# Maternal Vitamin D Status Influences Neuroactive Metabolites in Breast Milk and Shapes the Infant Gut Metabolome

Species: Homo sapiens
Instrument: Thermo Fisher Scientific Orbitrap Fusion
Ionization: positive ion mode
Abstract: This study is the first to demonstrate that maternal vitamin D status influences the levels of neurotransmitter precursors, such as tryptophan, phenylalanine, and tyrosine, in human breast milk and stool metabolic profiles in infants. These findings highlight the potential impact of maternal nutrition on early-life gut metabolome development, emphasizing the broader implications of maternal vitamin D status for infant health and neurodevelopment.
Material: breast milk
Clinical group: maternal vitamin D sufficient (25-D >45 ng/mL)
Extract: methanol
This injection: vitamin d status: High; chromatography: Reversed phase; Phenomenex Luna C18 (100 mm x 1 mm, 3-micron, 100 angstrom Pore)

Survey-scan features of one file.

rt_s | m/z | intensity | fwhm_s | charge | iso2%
110 | 163.056 | 2.3e4 | 5 | - | -
110 | 147.054 | 1.7e4 | 25 | - | -
110 | 343.103 | 1.5e4 | 4 | - | -
110 | 486.379 | 1.2e4 | 8 | - | -
110 | 371.301 | 9.4e4 | 3 | 1 | -
110 | 387.169 | 2.1e4 | 22 | - | -
110 | 356.119 | 1.9e4 | 17 | - | -
110 | 287.076 | 1.6e4 | 14 | - | -
110 | 427.192 | 1.5e4 | 15 | - | -
110 | 326.761 | 1.4e4 | 9 | - | -
110 | 647.203 | 1.4e4 | 13 | - | -
110 | 428.176 | 1.3e4 | 14 | - | -
111 | 458.186 | 8.3e4 | 10 | - | -
111 | 323.097 | 3.1e4 | 18 | - | -
111 | 343.169 | 1.3e4 | 10 | - | -
111 | 417.171 | 1.2e4 | 14 | - | -
111 | 390.186 | 1.8e4 | 25 | - | -
112 | 361.153 | 6.2e4 | 36 | - | -
112 | 103.039 | 4.2e4 | 29 | - | -
112 | 163.064 | 3.1e4 | 18 | - | -
112 | 411.161 | 2.5e4 | 22 | - | -
112 | 374.165 | 1.3e4 | 15 | - | -
112 | 115.039 | 4.5e4 | 27 | - | -
112 | 506.179 | 3.9e4 | 20 | - | -
112 | 380.252 | 1.6e4 | 22 | - | -
112 | 412.181 | 1.3e4 | 12 | - | -
112 | 305.087 | 2.5e4 | 20 | - | -
112 | 186.078 | 1.9e4 | 4 | - | -
112 | 404.159 | 1.9e4 | 15 | - | -
112 | 459.190 | 1.5e4 | 9 | - | -
112 | 237.148 | 1.3e4 | 14 | - | -
112 | 293.142 | 1.2e4 | 12 | - | -
113 | 163.064 | 2.6e4 | 13 | - | -
113 | 387.113 | 2.3e4 | 20 | - | -
113 | 161.044 | 2.0e4 | 19 | - | -
113 | 455.175 | 2.0e4 | 22 | - | -
113 | 145.053 | 1.5e4 | 15 | - | -
113 | 225.148 | 1.3e4 | 33 | - | -
113 | 253.071 | 1.3e4 | 17 | - | -
113 | 269.065 | 1.2e4 | 5 | - | -
114 | 207.050 | 2.5e4 | 19 | - | -
114 | 145.052 | 1.6e4 | 8 | - | -
114 | 358.134 | 1.8e4 | 19 | - | -
114 | 371.368 | 1.4e4 | 5 | - | -
115 | 371.345 | 1.4e4 | 9 | - | -
115 | 168.066 | 1.3e4 | 11 | - | -
116 | 325.096 | 1.5e4 | 15 | - | -
116 | 325.134 | 1.2e4 | 4 | - | -
116 | 144.102 | 9.5e4 | 11 | - | -
116 | 269.175 | 1.2e4 | 17 | - | -
116 | 189.039 | 1.2e4 | 16 | - | -
117 | 204.087 | 7.3e4 | 18 | - | -
117 | 366.140 | 3.5e4 | 18 | - | -
117 | 138.055 | 2.2e4 | 21 | - | -
117 | 274.100 | 1.5e4 | 11 | - | -
117 | 427.361 | 1.4e4 | 10 | - | -
117 | 192.979 | 1.3e4 | 8 | - | -
117 | 269.211 | 1.2e4 | 16 | - | -
117 | 522.202 | 2.6e4 | 9 | - | -
117 | 473.175 | 2.0e4 | 17 | - | -
118 | 325.124 | 6.5e4 | 13 | - | -
118 | 343.135 | 5.8e4 | 9 | - | -
118 | 255.086 | 3.8e4 | 12 | - | -
118 | 217.071 | 3.8e4 | 13 | - | -
118 | 222.097 | 3.6e4 | 13 | - | -
118 | 371.340 | 2.6e4 | 12 | - | -
118 | 371.364 | 2.4e4 | 6 | - | -
118 | 236.043 | 1.4e4 | 9 | - | -
118 | 251.164 | 1.3e4 | 32 | - | -
118 | 133.050 | 1.3e4 | 35 | - | -
118 | 564.213 | 1.3e4 | 11 | - | -
118 | 343.166 | 1.2e4 | 7 | - | -
118 | 163.940 | 1.3e4 | 9 | - | -
119 | 199.060 | 1.5e4 | 17 | - | -
119 | 245.049 | 1.2e4 | 4 | - | -
120 | 118.943 | 1.4e4 | 13 | - | -
120 | 371.301 | 1.0e5 | 12 | 1 | -
120 | 327.128 | 9.1e4 | 11 | 1 | -
120 | 335.064 | 4.1e4 | 9 | - | -
120 | 513.200 | 2.8e4 | 12 | - | -
120 | 120.066 | 1.6e4 | 40 | - | -
120 | 343.104 | 1.2e4 | 4 | - | -
121 | 291.107 | 5.6e4 | 11 | - | -
121 | 534.239 | 4.6e4 | 13 | 1 | -
121 | 202.180 | 3.6e4 | 8 | - | -
121 | 186.112 | 3.3e4 | 8 | - | -
121 | 618.231 | 1.9e4 | 17 | - | -
121 | 606.260 | 1.7e4 | 4 | - | -
121 | 282.120 | 1.6e4 | 10 | - | -
121 | 273.097 | 8.7e4 | 13 | - | -
121 | 371.293 | 2.2e4 | 7 | - | -
121 | 362.242 | 1.6e4 | 124 | - | -
121 | 610.727 | 1.4e4 | 10 | - | -
121 | 380.254 | 2.0e4 | 26 | - | -
121 | 431.195 | 1.4e4 | 9 | - | -
121 | 362.155 | 1.2e4 | 13 | - | -
122 | 472.174 | 9.3e4 | 15 | - | -
122 | 293.123 | 1.4e4 | 5 | - | -
122 | 325.131 | 1.3e4 | 12 | - | -
122 | 162.076 | 1.3e4 | 8 | - | -
